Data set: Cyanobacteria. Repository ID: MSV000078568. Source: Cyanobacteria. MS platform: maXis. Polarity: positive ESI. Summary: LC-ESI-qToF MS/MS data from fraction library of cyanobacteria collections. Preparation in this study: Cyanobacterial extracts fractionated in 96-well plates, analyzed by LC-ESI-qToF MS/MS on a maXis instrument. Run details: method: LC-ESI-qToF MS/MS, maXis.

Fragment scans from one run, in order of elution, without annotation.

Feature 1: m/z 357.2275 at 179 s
{"mz": [148.0840, 203.1118, 209.1309, 227.1422, 279.1223, 281.1835, 323.1936, 337.1306, 341.2043, 355.1825], "rel": [34, 37, 42, 34, 60, 37, 49, 35, 61, 100]}

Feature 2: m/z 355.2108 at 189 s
{"mz": [166.0773, 199.1242, 215.1431, 220.0753, 223.1144, 282.1861, 326.9778, 333.1632, 353.1893, 353.2268], "rel": [62, 63, 55, 62, 89, 82, 55, 56, 100, 65]}

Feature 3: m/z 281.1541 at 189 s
{"mz": [111.1145, 117.0682, 131.0807, 139.0183, 163.1118, 170.1120, 173.0992, 247.2345, 269.1373, 279.1993], "rel": [69, 73, 66, 73, 69, 66, 72, 70, 90, 100]}

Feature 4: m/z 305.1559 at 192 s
{"mz": [135.0862, 158.9572, 211.1497, 224.1559, 263.1224, 265.1058, 275.0981, 285.2192, 287.2324, 303.2339], "rel": [78, 62, 60, 70, 60, 87, 68, 72, 86, 100]}

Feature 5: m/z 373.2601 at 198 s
{"mz": [104.0669, 148.0812, 157.1060, 221.1272, 293.1843, 314.2372, 337.2576, 357.2089, 371.1828, 371.2121], "rel": [52, 46, 78, 64, 51, 47, 47, 48, 77, 100]}

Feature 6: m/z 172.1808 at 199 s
{"mz": [97.9924, 99.1291, 101.0081, 116.1055, 130.0063, 130.1644, 134.9766, 152.0590, 152.9857, 158.8665], "rel": [43, 38, 36, 100, 66, 36, 64, 39, 35, 37]}

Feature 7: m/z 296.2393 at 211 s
{"mz": [109.9763, 160.1272, 163.0853, 177.1330, 236.1786, 241.1523, 251.1859, 253.2146, 281.1907, 294.2439], "rel": [55, 56, 64, 59, 56, 57, 61, 69, 71, 100]}

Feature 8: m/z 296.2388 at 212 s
{"mz": [94.8865, 113.0609, 141.0691, 215.1059, 219.1012, 235.0910, 239.1419, 239.2341, 255.2736, 285.1214], "rel": [48, 54, 48, 53, 100, 93, 48, 56, 71, 53]}

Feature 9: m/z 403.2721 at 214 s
{"mz": [201.0041, 232.1775, 290.0854, 311.1971, 318.9461, 321.1460, 333.1664, 341.2073, 373.1813, 401.2330], "rel": [15, 15, 19, 16, 18, 16, 16, 24, 15, 100]}

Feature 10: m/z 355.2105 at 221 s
{"mz": [135.0818, 149.1416, 177.1017, 294.9630, 295.1666, 312.1323, 318.2543, 327.0683, 346.2375, 353.1923], "rel": [30, 29, 31, 29, 100, 34, 29, 30, 35, 49]}

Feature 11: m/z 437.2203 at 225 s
{"mz": [145.0660, 156.0960, 303.1244, 325.2188, 327.9734, 358.2448, 372.2002, 384.1920, 407.2466, 435.2284], "rel": [70, 71, 100, 70, 74, 87, 73, 76, 81, 80]}

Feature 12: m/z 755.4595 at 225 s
{"mz": [339.2066, 341.2077, 342.2113, 437.1927, 438.1978, 439.1972], "rel": [3, 26, 5, 100, 29, 8]}

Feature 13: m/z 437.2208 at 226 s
{"mz": [131.0866, 169.0631, 201.1234, 259.1297, 352.7741, 362.9143, 369.1615, 389.2782, 434.2869, 435.2625], "rel": [55, 57, 54, 52, 58, 64, 65, 53, 65, 100]}

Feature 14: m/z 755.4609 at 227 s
{"mz": [341.2097, 342.2115, 437.1927, 438.1964, 439.1957], "rel": [21, 6, 100, 27, 6]}

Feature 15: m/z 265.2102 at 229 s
{"mz": [91.0536, 147.1163, 181.0977, 183.1159, 197.1318, 213.1638, 223.1467, 224.1547, 236.0880, 263.1461], "rel": [43, 44, 100, 57, 52, 41, 88, 42, 40, 55]}

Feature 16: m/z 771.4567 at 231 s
{"mz": [226.9483, 355.1854, 370.2362, 437.1927, 438.1941, 439.1979, 454.1673, 468.1587, 543.1716, 671.4070], "rel": [4, 27, 5, 100, 28, 8, 5, 5, 5, 4]}

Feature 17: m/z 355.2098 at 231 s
{"mz": [141.0696, 185.1350, 277.1504, 294.1626, 296.9691, 297.1454, 312.1694, 325.1891, 337.1810, 346.0785], "rel": [26, 25, 41, 58, 32, 100, 53, 27, 71, 29]}

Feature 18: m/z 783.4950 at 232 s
{"mz": [238.1743, 369.2329, 395.1811, 395.9290, 437.1924, 438.1996, 484.1716, 528.2683, 529.8244, 620.7829], "rel": [9, 19, 8, 8, 100, 24, 8, 8, 8, 8]}

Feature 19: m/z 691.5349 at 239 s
{"mz": [263.0778, 329.0111, 355.1861, 357.2406, 358.2468, 359.2456, 360.2503, 438.2686, 588.3337, 617.8960], "rel": [7, 7, 11, 100, 21, 12, 9, 7, 7, 7]}

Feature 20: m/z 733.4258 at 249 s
{"mz": [155.1151, 400.1833, 411.2184, 471.2449, 584.3098, 620.7927, 673.3569, 674.3518, 731.4122, 731.4542], "rel": [29, 39, 49, 34, 26, 26, 100, 53, 33, 26]}

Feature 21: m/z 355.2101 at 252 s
{"mz": [140.1442, 220.8177, 254.2504, 255.1446, 274.0967, 279.1323, 315.1142, 332.0378, 334.0324, 337.2447], "rel": [100, 45, 36, 40, 35, 63, 37, 56, 40, 35]}

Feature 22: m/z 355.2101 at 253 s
{"mz": [133.1017, 140.1431, 149.0884, 154.9517, 233.0980, 288.9163, 295.1623, 313.7379, 332.0378, 343.0501], "rel": [33, 100, 22, 27, 27, 24, 36, 24, 41, 24]}

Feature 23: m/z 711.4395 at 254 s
{"mz": [190.1284, 192.1015, 193.1004, 197.9780, 246.1808, 335.2277, 395.2566, 526.3152, 651.3785, 709.3754], "rel": [48, 90, 55, 48, 65, 48, 66, 75, 100, 59]}

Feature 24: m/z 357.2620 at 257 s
{"mz": [134.0733, 140.1411, 172.0463, 174.1039, 217.1164, 297.1402, 332.0429, 337.1458, 355.1973, 355.2814], "rel": [46, 79, 45, 55, 49, 52, 71, 47, 100, 56]}

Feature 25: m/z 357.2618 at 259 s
{"mz": [121.0910, 153.0675, 186.1192, 217.1174, 233.1162, 288.9242, 300.2117, 316.1709, 354.1019, 355.2239], "rel": [57, 51, 54, 59, 56, 65, 60, 52, 53, 100]}

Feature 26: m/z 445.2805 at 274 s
{"mz": [135.1155, 139.0057, 143.1035, 173.0880, 210.9265, 252.1485, 271.0697, 358.2884, 385.2338, 443.3018], "rel": [72, 75, 77, 69, 82, 80, 74, 71, 100, 86]}

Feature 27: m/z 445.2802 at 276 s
{"mz": [181.1701, 202.8954, 252.8283, 309.2172, 317.0445, 367.2209, 385.2302, 386.2333, 401.1882, 402.1732], "rel": [58, 59, 56, 59, 63, 56, 72, 100, 58, 59]}

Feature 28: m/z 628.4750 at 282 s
{"mz": [157.0053, 242.9192, 277.0844, 325.1985, 327.1823, 367.1401, 370.8745, 520.8298, 542.7858, 574.6196], "rel": [80, 75, 73, 71, 100, 71, 91, 86, 75, 81]}

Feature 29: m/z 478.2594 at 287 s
{"mz": [226.9492, 241.9744, 250.1809, 384.9975, 432.2234, 437.2601, 444.2909, 461.1749, 476.0959, 476.3503], "rel": [50, 48, 87, 51, 48, 50, 58, 48, 56, 100]}

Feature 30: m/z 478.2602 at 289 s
{"mz": [214.9184, 250.1776, 299.8758, 343.0521, 362.8519, 363.2652, 378.0634, 417.3326, 463.1552, 476.3433], "rel": [49, 50, 47, 55, 47, 80, 47, 49, 63, 100]}
